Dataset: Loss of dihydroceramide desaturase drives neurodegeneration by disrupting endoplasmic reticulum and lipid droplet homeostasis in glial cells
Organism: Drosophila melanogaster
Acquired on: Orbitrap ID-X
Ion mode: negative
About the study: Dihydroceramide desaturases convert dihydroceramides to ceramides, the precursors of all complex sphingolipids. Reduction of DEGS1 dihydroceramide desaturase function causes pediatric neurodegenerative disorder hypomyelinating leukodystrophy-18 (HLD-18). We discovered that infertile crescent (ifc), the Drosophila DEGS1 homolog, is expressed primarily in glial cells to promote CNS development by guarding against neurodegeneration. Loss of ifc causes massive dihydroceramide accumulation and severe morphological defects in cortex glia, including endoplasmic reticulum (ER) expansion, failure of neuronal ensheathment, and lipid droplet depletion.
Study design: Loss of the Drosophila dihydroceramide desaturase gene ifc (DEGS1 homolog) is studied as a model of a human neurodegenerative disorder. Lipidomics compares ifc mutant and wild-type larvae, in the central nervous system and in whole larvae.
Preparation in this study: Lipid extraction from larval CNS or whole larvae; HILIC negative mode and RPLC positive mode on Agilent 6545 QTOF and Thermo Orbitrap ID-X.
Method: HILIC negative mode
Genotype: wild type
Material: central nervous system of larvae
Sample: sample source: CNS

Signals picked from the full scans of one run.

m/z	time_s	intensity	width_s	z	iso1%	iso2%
157.087	61	9.0e4	8	-	-	-
185.082	61	8.7e4	7	-	-	-
149.009	61	7.7e4	7	-	-	-
228.067	61	7.4e4	7	-	-	-
404.301	61	7.1e4	5	-	-	-
239.056	61	7.1e4	7	-	-	-
270.812	61	6.6e4	8	-	-	-
143.071	61	6.0e4	8	-	-	-
130.087	61	6.0e4	10	-	-	-
240.059	61	5.5e4	8	-	-	-
128.035	61	5.3e4	22	-	-	-
237.125	61	5.2e4	8	-	-	-
116.928	61	5.2e4	8	-	-	-
233.155	61	5.1e4	7	-	-	-
76.970	61	4.8e4	8	-	-	-
166.041	61	4.1e4	8	-	-	-
169.087	61	3.9e4	8	-	-	-
141.020	61	3.7e4	8	-	-	-
130.931	61	3.7e4	54	-	-	-
113.035	61	3.6e4	57	-	-	-
259.119	61	3.6e4	10	-	-	-
238.109	61	3.4e4	10	-	-	-
93.001	61	3.3e4	8	-	-	-
89.024	61	3.3e4	8	-	-	-
107.025	61	3.3e4	10	-	-	-
85.029	61	3.2e4	13	-	-	-
169.098	61	3.1e4	18	-	-	-
283.264	63	7.1e7	7	1	20	1
255.233	63	1.2e7	7	1	18	1
659.514	63	5.4e5	7	-	-	-
94.981	63	5.1e5	13	-	-	-
329.270	63	3.9e5	7	-	-	-
631.482	63	3.0e5	5	1	43	-
297.243	63	2.9e5	7	-	-	-
173.494	63	2.5e5	7	-	-	-
70.816	63	2.4e5	7	-	-	-
301.166	63	2.3e5	7	-	-	-
269.249	63	2.0e5	7	-	-	-
121.029	63	1.8e5	10	-	-	-
413.197	63	1.7e5	5	-	-	-
